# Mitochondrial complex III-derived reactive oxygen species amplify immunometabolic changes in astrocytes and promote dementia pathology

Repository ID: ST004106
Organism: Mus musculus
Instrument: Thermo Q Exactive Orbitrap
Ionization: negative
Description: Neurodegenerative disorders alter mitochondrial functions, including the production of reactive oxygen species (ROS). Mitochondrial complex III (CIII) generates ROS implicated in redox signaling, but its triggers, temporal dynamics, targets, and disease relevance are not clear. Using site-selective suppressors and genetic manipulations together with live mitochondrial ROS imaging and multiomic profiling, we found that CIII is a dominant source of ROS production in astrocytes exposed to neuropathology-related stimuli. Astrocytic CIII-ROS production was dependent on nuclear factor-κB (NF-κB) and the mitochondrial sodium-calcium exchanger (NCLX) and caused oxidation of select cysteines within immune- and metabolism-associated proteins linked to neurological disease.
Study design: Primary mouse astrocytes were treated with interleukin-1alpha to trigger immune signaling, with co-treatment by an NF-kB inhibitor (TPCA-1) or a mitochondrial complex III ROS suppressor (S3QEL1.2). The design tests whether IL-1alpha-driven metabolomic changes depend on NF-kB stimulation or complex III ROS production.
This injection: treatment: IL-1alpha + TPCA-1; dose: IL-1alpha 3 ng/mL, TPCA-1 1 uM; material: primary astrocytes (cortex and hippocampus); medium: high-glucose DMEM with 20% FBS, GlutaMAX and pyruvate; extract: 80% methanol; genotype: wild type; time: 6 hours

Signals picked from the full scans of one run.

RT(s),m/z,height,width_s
797,88.040,5.0e5,227
800,134.047,8.3e5,82
801,96.969,1.4e7,11
801,259.022,2.1e6,14
802,356.999,9.5e5,30
803,119.035,2.7e6,88
803,101.024,6.7e5,256
806,402.994,1.6e6,15
807,155.002,1.1e6,9
807,161.009,5.8e5,14
811,334.879,1.1e6,23
811,113.024,4.6e5,231
812,254.913,1.7e6,25
812,78.959,9.3e5,5
813,96.969,1.2e7,5
813,314.905,7.8e5,55
815,152.986,5.9e5,15
815,412.882,5.8e5,24
816,96.970,1.1e7,6
816,175.036,1.4e6,13
816,78.959,8.6e5,9
816,132.030,5.8e5,13
820,272.000,5.9e5,16
824,96.969,1.0e7,20
826,155.002,1.2e6,15
826,262.963,5.9e5,24
827,611.144,4.4e6,14
827,305.068,3.2e6,14
827,709.121,4.8e5,14
829,146.046,4.6e5,13
831,184.985,2.1e7,23
831,370.978,5.3e6,11
831,226.942,5.0e5,20
831,284.911,4.1e5,18
832,282.962,2.8e6,22
832,141.017,1.7e6,37
832,155.002,1.1e6,18
832,134.895,1.1e6,5
835,324.918,4.9e5,24
841,78.959,5.8e5,5
841,259.013,4.5e5,45
843,96.969,8.4e6,13
845,216.928,6.6e5,58
845,194.906,4.7e5,50
849,353.004,7.5e5,13
852,78.959,9.4e5,10
855,168.981,8.3e5,14
856,264.951,4.1e5,8
857,244.952,7.3e5,14
858,88.988,4.6e5,15
861,166.975,8.2e6,15
861,96.969,6.0e6,19
861,334.957,2.1e6,10
861,282.953,5.9e5,24
862,78.959,1.6e6,15
864,264.942,1.4e7,13
864,176.926,2.1e6,13
864,174.937,6.6e5,10
864,266.900,5.4e5,14
866,482.961,2.1e6,16
866,251.961,1.9e6,16
867,281.972,1.1e6,16
867,564.951,9.3e5,15
867,127.015,4.7e5,363
869,119.035,2.5e6,50
869,122.025,5.3e5,23
870,194.927,3.9e7,14
870,96.960,1.4e7,18
870,216.909,1.9e6,15
870,195.927,6.2e5,13
871,141.017,1.7e6,20
872,124.040,1.2e6,93
872,174.937,1.0e6,9
872,78.959,8.1e5,32
872,112.999,7.1e5,182
872,196.885,4.1e5,16
875,131.082,5.9e5,22
876,216.918,4.1e5,27
878,194.936,1.5e6,13
878,138.971,4.4e5,15
879,96.969,5.5e6,15
881,281.480,1.3e6,17
881,481.977,8.9e5,18
885,141.017,1.6e6,5
888,294.993,5.9e5,22
889,191.020,5.6e7,27
890,273.010,8.8e5,17
892,111.009,1.8e6,28
892,338.988,4.5e5,39
894,173.009,4.6e6,15
894,129.019,1.9e6,15
903,159.114,4.0e5,25
905,141.017,1.8e6,22
905,216.928,6.0e5,87
906,155.002,1.2e6,110
912,141.017,1.7e6,9
919,141.017,1.8e6,17
919,174.947,1.1e6,47
922,216.981,6.9e5,17
923,194.946,2.0e6,78
923,176.936,7.9e5,84
923,254.913,6.7e5,38
924,271.473,7.6e5,18
925,521.983,5.8e5,19
927,301.483,4.9e5,19
940,96.969,3.8e6,24
945,306.076,4.6e5,102
946,145.098,1.3e7,13
946,579.027,1.6e6,15
946,265.057,4.9e5,24
947,146.101,8.6e5,21
962,96.970,3.3e6,15
966,141.017,1.8e6,35
970,124.040,1.2e6,168
973,173.104,9.8e6,11
975,293.063,4.5e5,30
976,131.082,8.4e5,24
976,271.081,6.4e5,28
978,173.104,1.0e7,14
978,96.970,3.0e6,8
978,155.002,1.1e6,18
979,255.107,5.5e5,29
980,208.934,4.3e5,70
981,172.958,5.6e5,108
990,122.025,5.1e5,160
993,141.017,1.9e6,13
994,96.970,3.2e6,10
1001,96.970,2.8e6,14
1011,320.062,7.0e6,17
1012,302.052,2.1e6,17
1012,134.895,4.2e5,91
1016,96.970,2.6e6,29
1019,116.928,2.2e6,90
1021,196.895,4.8e5,62
1024,155.002,1.1e6,37
1027,195.906,5.4e5,60
1031,194.906,3.2e6,86
1031,272.883,4.9e5,59
1035,141.017,2.1e6,48
1035,155.002,1.1e6,8
1045,96.970,2.4e6,5
1047,155.002,1.0e6,11
1047,179.014,7.8e5,191
1048,141.017,2.3e6,7
